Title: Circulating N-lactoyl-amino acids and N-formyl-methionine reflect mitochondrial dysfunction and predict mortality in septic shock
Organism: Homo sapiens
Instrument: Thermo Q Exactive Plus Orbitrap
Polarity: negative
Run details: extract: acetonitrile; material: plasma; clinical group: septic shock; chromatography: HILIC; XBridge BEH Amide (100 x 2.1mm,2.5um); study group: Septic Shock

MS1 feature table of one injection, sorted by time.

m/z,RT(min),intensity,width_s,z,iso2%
149.987,3.20,6.6e4,22,-,-
240.046,3.22,4.6e5,9,-,-
245.139,3.22,4.4e5,32,-,-
288.922,3.22,3.6e5,9,-,-
197.808,3.22,2.9e5,15,-,-
281.114,3.22,2.5e5,9,-,-
224.012,3.22,2.3e5,9,-,-
195.811,3.22,1.9e5,14,-,-
250.949,3.22,1.8e5,7,-,-
213.017,3.22,1.5e5,14,-,-
112.040,3.22,1.3e5,22,-,-
252.946,3.22,1.2e5,7,-,-
199.805,3.22,1.1e5,5,-,-
268.139,3.22,8.9e4,5,-,-
548.188,3.22,7.5e4,6,-,-
211.061,3.24,9.3e5,10,1,-
405.131,3.24,8.3e5,13,1,22
96.970,3.24,7.7e5,13,-,-
186.041,3.24,7.5e5,27,-,-
426.085,3.24,7.2e5,10,1,36
113.049,3.24,5.5e5,10,-,-
197.068,3.24,2.1e5,15,-,-
189.032,3.24,2.1e5,8,-,-
148.040,3.24,1.7e5,22,-,-
269.140,3.24,1.6e5,9,-,-
77.040,3.24,1.5e5,9,-,-
327.145,3.24,1.2e5,16,-,-
159.033,3.24,1.2e5,6,-,-
193.024,3.24,7.1e4,8,-,-
550.184,3.26,1.0e6,10,1,-
481.185,3.26,8.2e5,9,1,-
239.093,3.26,7.5e5,15,-,-
161.009,3.26,7.0e5,15,-,-
150.887,3.26,5.3e5,12,-,-
291.112,3.26,4.8e5,12,-,-
506.158,3.26,4.3e5,10,1,-
309.055,3.26,4.0e5,12,-,-
431.122,3.26,3.8e5,10,-,-
262.039,3.26,3.0e5,9,-,-
75.009,3.26,2.8e5,5,-,-
179.048,3.26,2.7e5,14,-,-
327.065,3.26,2.4e5,15,-,-
257.078,3.26,2.3e5,9,-,-
188.120,3.26,2.2e5,7,-,-
262.092,3.26,1.8e5,16,-,-
359.077,3.26,1.8e5,16,-,-
389.182,3.26,1.8e5,10,-,-
235.036,3.26,1.8e5,13,-,-
193.035,3.26,1.7e5,20,-,-
414.232,3.26,1.6e5,8,-,-
509.158,3.26,1.5e5,7,-,-
411.202,3.26,1.4e5,17,-,-
404.370,3.26,1.4e5,15,-,-
698.179,3.26,1.4e5,8,-,-
171.043,3.26,1.2e5,10,-,-
291.075,3.26,1.1e5,8,-,-
271.041,3.26,1.0e5,10,-,-
696.234,3.26,1.0e5,7,-,-
176.035,3.26,1.0e5,9,-,-
355.103,3.26,7.9e4,14,-,-
181.132,3.28,1.1e6,6,-,-
383.135,3.28,1.1e6,8,1,-
737.260,3.28,1.1e6,10,1,-
404.126,3.28,9.6e5,9,-,-
363.109,3.28,6.0e5,13,-,-
313.120,3.28,3.9e5,9,-,-
180.013,3.28,3.9e5,14,-,-
279.099,3.28,3.7e5,9,-,-
197.015,3.28,3.4e5,14,-,-
476.183,3.28,3.3e5,10,-,-
149.072,3.28,3.1e5,9,-,-
279.160,3.28,3.0e5,10,-,-
181.077,3.28,2.8e5,12,-,-
98.967,3.28,2.7e5,13,-,-
210.842,3.28,2.7e5,10,-,-
154.881,3.28,2.4e5,12,-,-
177.042,3.28,2.2e5,26,-,-
208.062,3.28,2.2e5,13,-,-
255.045,3.28,2.1e5,10,-,-
93.035,3.28,2.1e5,12,-,-
271.059,3.28,2.0e5,10,-,-
489.196,3.28,2.0e5,10,-,-
437.159,3.28,1.9e5,8,-,-
293.176,3.28,1.8e5,16,-,-
439.161,3.28,1.7e5,9,-,-
419.112,3.28,1.3e5,7,-,-
110.036,3.28,1.3e5,10,-,-
406.073,3.28,1.3e5,6,-,-
302.066,3.28,1.1e5,6,-,-
304.003,3.28,1.1e5,12,-,-
138.002,3.28,9.8e4,7,-,-
326.082,3.28,9.1e4,9,-,-
303.145,3.28,7.5e4,16,-,-
276.994,3.28,6.9e4,12,-,-
188.093,3.30,9.9e5,15,1,-
119.050,3.30,8.7e5,12,-,-
267.135,3.30,8.2e5,13,-,-
389.137,3.30,7.3e5,8,-,-
281.070,3.30,6.6e5,13,1,32
182.046,3.30,6.0e5,8,-,-
